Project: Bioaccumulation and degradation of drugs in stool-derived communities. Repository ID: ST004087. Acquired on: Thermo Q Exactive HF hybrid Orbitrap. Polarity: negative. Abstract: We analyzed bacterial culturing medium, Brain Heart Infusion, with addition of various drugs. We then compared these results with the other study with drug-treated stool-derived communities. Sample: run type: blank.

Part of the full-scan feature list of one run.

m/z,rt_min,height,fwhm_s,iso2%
173.9299,2.53,3.2e4,12,-
320.8908,2.54,2.4e5,4,-
342.8727,2.54,2.1e5,4,-
116.9518,2.54,1.5e5,4,-
400.9094,2.54,9.8e4,3,-
128.9276,2.54,9.4e4,6,-
133.9228,2.54,8.8e4,5,-
468.8967,2.54,8.5e4,3,-
333.9381,2.54,7.9e4,4,-
392.8954,2.54,6.0e4,4,-
185.9155,2.54,5.6e4,10,-
401.9254,2.54,5.4e4,3,-
306.8232,2.54,5.0e4,9,-
126.0301,2.54,3.6e4,3,-
62.2406,2.54,3.2e4,3,-
159.0656,2.54,3.1e4,11,-
62.2397,2.54,3.0e4,3,-
456.8656,2.54,2.9e4,3,-
393.8940,2.54,2.8e4,3,-
134.9212,2.54,2.3e4,8,-
312.8363,2.55,2.4e5,5,-
328.9038,2.55,2.3e5,8,-
388.8781,2.55,1.0e5,4,-
274.8850,2.55,8.4e4,4,-
374.9068,2.55,7.6e4,4,-
322.9139,2.55,5.7e4,3,-
604.8717,2.55,4.9e4,2,-
200.0924,2.55,4.6e4,10,-
84.9377,2.55,4.3e4,9,-
348.8857,2.55,3.7e4,3,-
682.8111,2.55,3.3e4,2,-
443.8658,2.55,3.3e4,4,-
411.8806,2.55,2.9e4,4,-
112.0032,2.55,2.9e4,17,-
112.0144,2.55,2.6e4,3,-
173.8834,2.55,2.4e4,8,-
126.0189,2.55,2.3e4,7,-
464.8787,2.55,1.4e5,4,-
133.0498,2.55,1.3e5,59,-
598.8534,2.55,1.0e5,3,-
192.0661,2.55,9.1e4,32,-
600.8544,2.55,8.1e4,3,-
112.9982,2.55,7.0e4,2,-
171.9311,2.55,6.9e4,12,-
105.0184,2.55,6.8e4,11,-
614.8241,2.55,4.8e4,3,-
159.0849,2.55,3.9e4,23,-
156.0295,2.55,3.4e4,5,-
173.0925,2.55,2.6e4,5,-
71.0128,2.55,2.2e4,3,-
131.0454,2.55,2.2e4,5,-
656.8859,2.56,2.2e5,3,-
462.8784,2.56,2.1e5,4,-
410.8606,2.56,1.5e5,4,-
478.8480,2.56,1.2e5,3,-
724.8738,2.56,1.1e5,3,-
398.8861,2.56,1.1e5,4,-
532.8662,2.56,1.0e5,3,-
546.8357,2.56,7.7e4,3,-
84.9897,2.56,6.6e4,4,-
666.8425,2.56,6.5e4,2,-
209.1219,2.56,6.2e4,3,-
792.8604,2.56,5.7e4,2,-
534.8620,2.56,3.6e4,2,-
212.9888,2.56,3.5e4,5,-
668.8423,2.56,3.3e4,2,-
578.8691,2.56,3.3e4,2,-
127.0141,2.56,3.2e4,12,-
504.8668,2.56,2.3e4,2,-
530.8658,2.57,1.3e5,4,-
114.9890,2.57,9.7e4,8,-
225.0613,2.57,7.2e4,5,-
86.9854,2.57,6.2e4,3,-
395.8935,2.57,5.9e4,5,-
510.8815,2.57,5.4e4,3,-
466.8744,2.57,5.2e4,3,-
278.9812,2.57,5.1e4,2,-
97.9304,2.57,4.8e4,12,-
265.9507,2.57,4.8e4,5,-
436.8787,2.57,4.3e4,4,-
83.9297,2.57,2.9e4,6,-
88.0031,2.57,7.8e4,6,-
293.0492,2.57,7.4e4,3,-
504.9365,2.57,5.1e4,2,-
390.9012,2.57,3.5e4,3,-
469.9133,2.57,3.4e4,3,-
190.0505,2.57,2.5e4,9,-
300.9742,2.58,2.1e5,2,-
112.9639,2.58,1.7e5,3,-
368.9616,2.58,1.2e5,3,-
436.9494,2.58,9.2e4,2,-
435.8942,2.58,4.2e4,7,-
291.9663,2.58,3.5e4,2,-
386.8609,2.58,3.4e4,8,-
127.9411,2.58,2.7e4,2,-
141.0298,2.58,2.3e4,7,-
232.9865,2.59,1.9e5,2,-
100.9140,2.59,1.6e5,5,-
115.8974,2.59,1.5e5,2,-
174.9256,2.59,1.4e5,12,-
164.9986,2.59,9.7e4,2,-
155.9908,2.59,7.1e4,2,-
380.9164,2.59,3.2e4,2,-
244.8485,2.59,3.0e4,2,-
540.8214,2.59,2.4e4,4,-
200.8584,2.59,9.1e4,4,-
378.9171,2.59,7.2e4,2,-
181.9888,2.59,6.2e4,2,-
242.9424,2.59,6.1e4,3,-
310.9302,2.59,5.7e4,4,-
116.9336,2.59,5.1e4,2,-
284.8412,2.59,3.3e4,10,-
201.8586,2.59,3.3e4,3,-
130.9282,2.59,3.1e4,3,-
214.8589,2.59,2.6e4,4,-
116.9516,2.60,1.4e5,4,-
256.8463,2.60,1.3e5,10,-
130.9914,2.60,8.9e4,2,-
286.8411,2.60,4.6e4,4,-
132.8994,2.60,4.0e4,12,-
145.9302,2.60,2.9e4,10,-
335.9121,2.60,2.4e4,2,-
164.0348,2.60,2.3e4,4,-
136.8909,2.61,2.4e5,12,-
160.9348,2.61,2.1e5,20,-
194.9238,2.61,1.4e5,6,-
135.8940,2.61,1.0e5,14,-
199.8506,2.61,9.7e4,9,-
147.9262,2.61,8.7e4,12,-
262.9117,2.61,7.1e4,11,-
229.9008,2.61,5.6e4,6,-
116.9238,2.61,5.6e4,3,-
130.9357,2.61,4.8e4,17,-
191.9316,2.61,4.3e4,12,-
257.8465,2.61,4.2e4,8,-
148.9383,2.61,4.2e4,8,-
175.9240,2.61,4.1e4,15,-
218.8532,2.61,3.8e4,4,-
174.8634,2.61,3.8e4,4,-
213.9106,2.61,3.7e4,13,-
165.8939,2.61,3.7e4,5,-
110.0239,2.61,3.3e4,17,-
102.9327,2.61,3.2e4,11,-
228.9054,2.61,2.8e4,3,-
476.8311,2.61,2.6e4,5,-
220.8489,2.61,2.3e4,3,-
260.9162,2.62,1.8e5,11,-
146.9225,2.62,1.8e5,4,-
180.8991,2.62,1.7e5,12,-
129.0185,2.62,8.9e4,3,-
280.8983,2.62,6.7e4,8,-
112.9893,2.62,6.1e4,5,-
386.8413,2.62,5.4e4,4,-
119.9067,2.62,4.9e4,13,-
354.8288,2.62,4.4e4,4,-
325.8441,2.62,4.4e4,12,-
372.8080,2.62,4.2e4,4,-
101.9405,2.62,4.0e4,9,-
403.8784,2.62,3.9e4,3,-
351.8678,2.62,3.1e4,4,-
275.9061,2.62,3.1e4,4,-
404.8464,2.62,3.1e4,4,-
196.9214,2.62,3.0e4,4,-
290.8538,2.62,2.7e4,4,-
324.8339,2.62,2.7e4,5,-
190.9751,2.62,2.6e4,4,-
202.9059,2.62,2.2e4,4,-
294.8308,2.62,6.7e4,5,-
385.8734,2.62,3.8e4,4,-
176.8836,2.62,3.5e4,9,-
87.9244,2.62,3.0e4,13,-
215.0094,2.62,2.7e4,6,-
343.8935,2.62,2.5e4,4,-
390.8382,2.62,2.4e4,3,-
214.9098,2.62,2.2e4,4,-
163.8967,2.63,1.1e5,5,-
100.9524,2.63,6.9e4,4,-
388.8419,2.63,5.2e4,3,-
338.8590,2.63,4.6e4,4,-
472.8342,2.63,4.6e4,5,-
474.8342,2.63,4.5e4,7,-
417.8549,2.63,3.8e4,4,-
340.8357,2.63,3.7e4,3,-
241.9134,2.63,3.3e4,10,-
325.8621,2.63,3.3e4,4,-
119.0534,2.63,2.4e4,1,-
295.8307,2.63,2.3e4,3,-
340.8585,2.63,2.2e4,2,-
140.9852,2.63,8.6e4,3,-
408.8234,2.63,6.8e4,3,-
285.9085,2.63,6.5e4,6,-
209.9186,2.63,3.4e4,4,-
332.8461,2.63,3.4e4,4,-
92.9278,2.63,3.0e4,3,-
406.8469,2.63,2.8e4,3,-
190.8795,2.63,2.5e4,4,-
103.9362,2.63,2.4e4,6,-
240.9107,2.64,8.4e4,3,-
89.9248,2.64,3.5e4,13,-
137.8911,2.64,3.0e4,12,-
336.8588,2.65,4.2e4,12,-
161.9347,2.65,3.3e4,21,-
206.9055,2.65,2.8e4,3,-
306.9773,2.65,6.7e4,3,-
197.9091,2.65,5.3e4,12,-
308.9728,2.65,3.5e4,3,-
130.0894,2.65,2.5e4,3,-
92.0245,2.65,2.3e4,18,-
269.9697,2.66,1.7e5,2,-
421.0260,2.66,1.4e5,2,-
355.0337,2.66,9.7e4,2,-
234.9939,2.66,8.0e4,2,-
157.9306,2.66,8.0e4,3,-
202.9970,2.66,7.1e4,3,-
112.9892,2.66,6.9e4,4,-
185.0062,2.66,6.9e4,2,-
489.0135,2.66,6.8e4,2,-
238.9127,2.66,5.5e4,14,-
162.9305,2.66,5.3e4,10,-
135.0292,2.66,5.2e4,2,-
234.8718,2.66,5.2e4,2,-
72.9921,2.66,5.0e4,3,-
259.0011,2.66,4.0e4,10,-
192.9839,2.66,3.8e4,3,-
423.0215,2.66,3.7e4,2,-
149.0068,2.66,3.4e4,3,-
85.9456,2.66,3.4e4,12,-
337.0296,2.66,3.3e4,9,-
235.9815,2.66,3.3e4,2,-
92.9275,2.66,3.2e4,8,-
238.8698,2.66,3.1e4,12,-
242.8731,2.66,2.9e4,7,-
157.0499,2.66,2.7e4,9,-
68.9842,2.66,2.6e4,8,-
157.0693,2.66,2.6e4,12,-
335.0337,2.66,2.5e4,3,-
194.8551,2.66,2.4e4,8,-
111.0067,2.66,2.3e4,7,-
72.0081,2.66,2.2e4,7,-
353.0384,2.67,2.2e5,2,-
233.9297,2.67,2.2e5,2,-
179.0555,2.67,1.9e5,3,-
372.9644,2.67,1.7e5,2,-
190.9837,2.67,1.6e5,2,-
94.9941,2.67,1.5e5,7,-
188.9411,2.67,1.4e5,2,-
287.0466,2.67,1.3e5,2,-
119.9461,2.67,1.3e5,13,-
226.9605,2.67,1.2e5,2,-
186.9334,2.67,1.2e5,2,-
112.9809,2.67,1.1e5,3,-
440.9521,2.67,8.9e4,3,-
283.0507,2.67,8.5e4,2,-
192.9991,2.67,7.1e4,2,-
185.9469,2.67,6.7e4,2,-
159.9385,2.67,6.3e4,13,-
202.9286,2.67,6.2e4,4,-
240.8706,2.67,6.1e4,3,-
133.0135,2.67,5.7e4,2,-
223.0197,2.67,5.3e4,2,-
194.9881,2.67,4.8e4,6,-
208.9343,2.67,4.7e4,4,-
142.9434,2.67,4.7e4,3,-
179.9183,2.67,4.5e4,2,-
152.9962,2.67,4.4e4,2,-
217.0126,2.67,4.3e4,2,-
221.9025,2.67,4.3e4,5,-
143.9513,2.67,4.1e4,2,-
189.9397,2.67,4.0e4,2,-
289.0119,2.67,3.5e4,8,-
235.9534,2.67,3.1e4,2,-
271.0214,2.67,3.0e4,11,-
208.9731,2.67,3.0e4,2,-
103.9193,2.67,3.0e4,4,-
187.0971,2.67,2.9e4,24,-
351.0087,2.67,2.8e4,3,-
271.8969,2.67,2.8e4,4,-
68.0132,2.67,2.8e4,19,-
355.0205,2.67,2.6e4,8,-
249.9423,2.67,2.6e4,2,-
173.0925,2.67,2.4e4,11,-
491.0091,2.67,2.3e4,2,-
331.0223,2.67,2.3e4,3,-
182.9878,2.67,2.2e4,4,-
83.9298,2.67,2.1e4,8,-
113.0060,2.68,2.2e5,6,-
140.9853,2.68,1.6e5,2,-
103.9756,2.68,1.1e5,12,-
240.9852,2.68,7.6e4,3,-
159.0460,2.68,5.8e4,2,-
203.9363,2.68,3.3e4,2,-
171.9463,2.68,3.1e4,8,-
255.8804,2.68,2.9e4,3,-
508.9388,2.68,2.9e4,2,-
165.0187,2.68,2.7e4,3,-
179.9721,2.68,2.4e4,6,-
112.0396,2.68,2.2e4,6,-
122.9747,2.68,2.2e4,8,-
286.9509,2.68,8.4e4,4,-
374.9650,2.68,6.3e4,3,-
226.9946,2.68,3.9e4,5,-
124.9542,2.68,2.7e4,6,-
301.0117,2.68,2.7e4,11,-
518.8953,2.68,2.2e4,3,-
112.9895,2.69,7.2e4,5,-
442.9525,2.69,4.2e4,2,-
316.9090,2.69,3.2e4,15,-
195.9132,2.69,3.0e4,5,-
148.9383,2.69,2.9e4,6,-
165.8939,2.70,3.7e4,6,-
388.8415,2.70,3.5e4,6,-
287.0326,2.70,2.7e4,6,-
172.9407,2.70,3.7e4,12,-
323.0138,2.70,3.6e4,14,-
235.9084,2.70,3.6e4,9,-
342.8732,2.70,3.4e4,5,-
340.8358,2.70,3.0e4,6,-
324.9079,2.70,2.5e4,6,-
95.9752,2.70,2.2e4,2,-
354.8286,2.70,2.2e4,3,-
108.9348,2.71,2.5e4,6,-
126.8801,2.71,2.3e4,6,-
186.0378,2.71,4.9e4,3,-
136.0396,2.71,3.1e4,16,-
89.9248,2.71,2.6e4,6,-
286.8413,2.71,2.4e4,5,-
170.9905,2.72,1.9e5,2,-
134.8645,2.72,6.1e4,14,-
136.9090,2.72,6.0e4,12,-
218.8530,2.72,3.4e4,7,-
207.9308,2.72,3.1e4,12,-
154.9276,2.72,3.0e4,10,-
210.9688,2.72,3.0e4,9,-
343.8936,2.72,2.8e4,5,-
224.9988,2.72,2.6e4,4,-
102.9327,2.72,2.4e4,6,-
317.8301,2.72,2.3e4,5,-
328.9038,2.72,1.4e5,6,-
207.9183,2.72,9.1e4,7,-
121.9432,2.72,4.9e4,20,-
214.8794,2.72,4.9e4,10,-
462.8787,2.72,3.6e4,6,-
136.8622,2.72,3.3e4,13,-
283.0213,2.72,2.8e4,4,-
170.8326,2.72,2.8e4,7,-
143.0342,2.72,2.7e4,2,-
214.8590,2.72,2.7e4,6,-
109.0286,2.72,2.6e4,12,-
260.9163,2.73,1.3e5,7,-
112.9924,2.73,3.4e4,7,-
315.8333,2.73,3.4e4,6,-
138.9061,2.73,2.6e4,3,-
190.8792,2.73,2.3e4,6,-
194.9238,2.74,9.9e4,7,-
330.8992,2.74,4.6e4,6,-
332.9220,2.74,2.5e4,5,-
419.8549,2.74,2.2e4,3,-
146.9227,2.74,1.5e5,7,-
112.9893,2.74,6.1e4,13,-
174.8866,2.74,6.0e4,14,-
182.8961,2.74,4.9e4,12,-
325.8621,2.74,4.1e4,6,-
170.8702,2.74,4.0e4,7,-
338.8590,2.74,3.5e4,6,-
474.8341,2.74,3.3e4,5,-
191.9278,2.74,2.9e4,4,-
227.1399,2.74,2.5e4,7,-
86.9854,2.74,2.5e4,5,-
123.0192,2.74,2.2e4,7,-
164.9564,2.75,1.7e5,10,-
170.9436,2.75,8.7e4,14,-
132.8670,2.75,8.4e4,13,-
349.8671,2.75,5.9e4,6,-
262.9118,2.75,5.6e4,6,-
408.8231,2.75,5.5e4,6,-
435.8941,2.75,3.7e4,5,-
351.8679,2.75,3.2e4,5,-
140.0345,2.75,3.1e4,17,-
393.8313,2.75,2.8e4,3,-
284.8412,2.75,2.3e4,5,-
367.9065,2.75,1.2e5,12,-
275.9060,2.75,3.5e4,6,-
135.0098,2.75,3.1e4,15,-
162.8385,2.75,3.0e4,7,-
303.8961,2.75,3.0e4,11,-
236.8871,2.75,2.8e4,5,-
291.8960,2.75,2.6e4,5,-
398.8866,2.75,2.6e4,4,-
276.0174,2.75,2.6e4,4,-
94.9242,2.75,2.2e4,5,-
206.9054,2.75,2.2e4,3,-
201.9057,2.76,1.6e5,21,-
240.9107,2.76,1.3e5,7,-
396.8912,2.76,7.0e4,6,-
417.8546,2.76,4.4e4,5,-
160.8414,2.76,3.6e4,5,-
472.8340,2.76,3.5e4,6,-
156.9748,2.76,3.2e4,9,-
305.8849,2.76,2.9e4,6,-
310.9309,2.76,2.5e4,6,-
